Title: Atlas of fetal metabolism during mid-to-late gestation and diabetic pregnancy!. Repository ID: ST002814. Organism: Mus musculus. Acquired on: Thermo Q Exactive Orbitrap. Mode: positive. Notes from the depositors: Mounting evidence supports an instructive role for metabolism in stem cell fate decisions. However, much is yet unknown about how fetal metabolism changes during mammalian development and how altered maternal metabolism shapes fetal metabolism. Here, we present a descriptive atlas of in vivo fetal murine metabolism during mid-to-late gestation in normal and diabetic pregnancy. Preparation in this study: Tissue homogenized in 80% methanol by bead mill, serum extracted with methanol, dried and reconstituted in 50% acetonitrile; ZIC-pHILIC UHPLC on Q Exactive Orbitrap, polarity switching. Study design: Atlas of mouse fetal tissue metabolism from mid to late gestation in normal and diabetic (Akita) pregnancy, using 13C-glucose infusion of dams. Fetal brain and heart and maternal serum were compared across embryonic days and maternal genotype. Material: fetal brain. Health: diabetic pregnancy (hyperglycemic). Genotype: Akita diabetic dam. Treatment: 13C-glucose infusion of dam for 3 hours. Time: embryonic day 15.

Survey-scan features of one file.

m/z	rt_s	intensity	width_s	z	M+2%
450.0084	1004	7.9e3	148	-	-
202.1434	1004	7.5e3	322	-	-
335.1562	1004	7.1e3	257	-	-
337.9393	1004	6.5e3	187	-	-
419.8909	1004	5.6e3	89	-	-
136.9459	1004	5.4e3	226	-	-
154.0858	1004	4.9e3	69	-	-
245.1488	1004	4.9e3	28	-	-
183.0973	1004	4.7e3	55	-	-
226.1792	1004	4.6e3	55	-	-
220.1769	1004	4.4e3	55	-	-
394.9668	1004	4.3e3	48	-	-
390.8755	1004	4.0e3	34	-	-
212.1751	1008	5.6e4	35	-	-
212.0678	1008	1.0e4	69	-	-
102.0131	1008	7.2e3	218	-	-
198.0161	1008	4.6e3	93	-	-
84.0447	1008	4.0e3	31	-	-
379.8983	1008	3.9e3	28	-	-
193.0013	1008	3.9e3	35	-	-
247.9819	1011	8.7e3	212	-	-
212.0461	1011	8.1e3	76	-	-
212.1417	1011	6.5e3	38	-	-
260.9967	1011	5.3e3	163	-	-
192.1590	1011	4.3e3	31	-	-
91.0541	1011	4.0e3	48	-	-
89.1076	1015	9.5e4	349	-	-
197.0163	1015	7.3e4	223	-	-
198.0004	1015	3.6e4	237	-	-
156.1378	1015	4.4e3	31	-	-
259.9619	1015	4.1e3	14	-	-
174.0004	1018	1.8e4	208	-	-
212.1200	1018	8.5e3	45	-	-
199.9793	1018	7.5e3	180	-	-
143.0392	1022	1.6e5	267	-	-
273.9590	1022	5.3e4	205	-	-
215.9727	1022	9.1e3	173	-	-
156.0022	1022	8.9e3	138	-	-
223.9852	1022	5.5e3	72	-	-
207.1238	1022	5.2e3	17	-	-
184.1329	1022	4.9e3	21	-	-
418.8915	1025	2.4e4	201	-	-
173.0164	1025	1.9e4	198	-	-
274.9429	1025	1.6e4	212	-	-
538.8373	1025	6.8e3	138	-	-
271.2257	1025	5.1e3	62	-	-
342.1685	1025	4.7e3	114	-	-
282.9717	1025	4.4e3	28	-	-
154.0858	1025	4.3e3	17	-	-
374.9019	1029	2.7e4	205	-	-
261.9450	1029	5.5e3	216	-	-
222.9648	1029	5.2e3	27	-	-
142.1223	1029	4.7e3	62	-	-
220.9187	1029	4.3e3	41	-	-
113.0597	1029	4.1e3	41	-	-
137.9835	1032	3.6e4	311	-	-
212.0735	1032	1.4e4	97	-	-
212.1165	1032	1.2e4	166	-	-
359.9208	1032	9.0e3	205	-	-
268.1029	1032	3.9e3	41	-	-
96.9575	1035	1.1e4	349	-	-
180.0023	1035	6.3e3	170	-	-
179.0100	1035	4.8e3	76	-	-
112.0757	1035	4.7e3	52	-	-
212.0583	1039	5.1e4	65	-	-
212.1739	1039	5.0e4	24	-	-
375.9011	1039	4.9e3	65	-	-
187.0959	1039	4.9e3	79	-	-
536.8609	1042	5.9e3	187	-	-
161.0496	1042	4.4e3	89	-	-
212.1768	1046	6.2e4	82	-	-
219.9822	1046	3.3e4	212	-	-
199.9954	1046	1.3e4	183	-	-
198.9611	1046	6.6e3	58	-	-
171.1720	1046	6.1e3	55	-	-
157.0855	1046	5.6e3	274	-	-
299.9552	1046	4.2e3	93	-	-
296.9249	1049	3.0e4	110	-	-
126.0524	1049	1.9e4	107	-	-
136.9494	1049	1.7e4	128	-	-
196.9663	1049	1.1e4	145	-	-
438.8387	1049	8.1e3	184	-	-
222.9456	1049	6.5e3	208	-	-
356.0045	1049	6.0e3	216	-	-
121.9729	1049	6.0e3	121	-	-
180.1013	1049	5.1e3	72	-	-
138.0702	1049	4.9e3	59	-	-
212.0134	1053	5.4e4	21	-	-
195.9822	1053	2.7e4	190	-	-
212.0746	1053	1.2e4	31	-	-
178.9681	1053	9.8e3	124	-	-
118.0523	1053	8.3e3	236	-	-
95.0398	1053	6.2e3	131	-	-
447.3449	1053	5.6e3	187	-	-
258.9276	1053	4.4e3	31	-	-
212.0616	1056	5.8e4	55	1	-
422.8627	1056	1.4e4	83	-	-
384.9037	1056	8.5e3	86	-	-
162.0448	1056	8.2e3	179	-	-
168.0433	1056	7.6e3	246	-	-
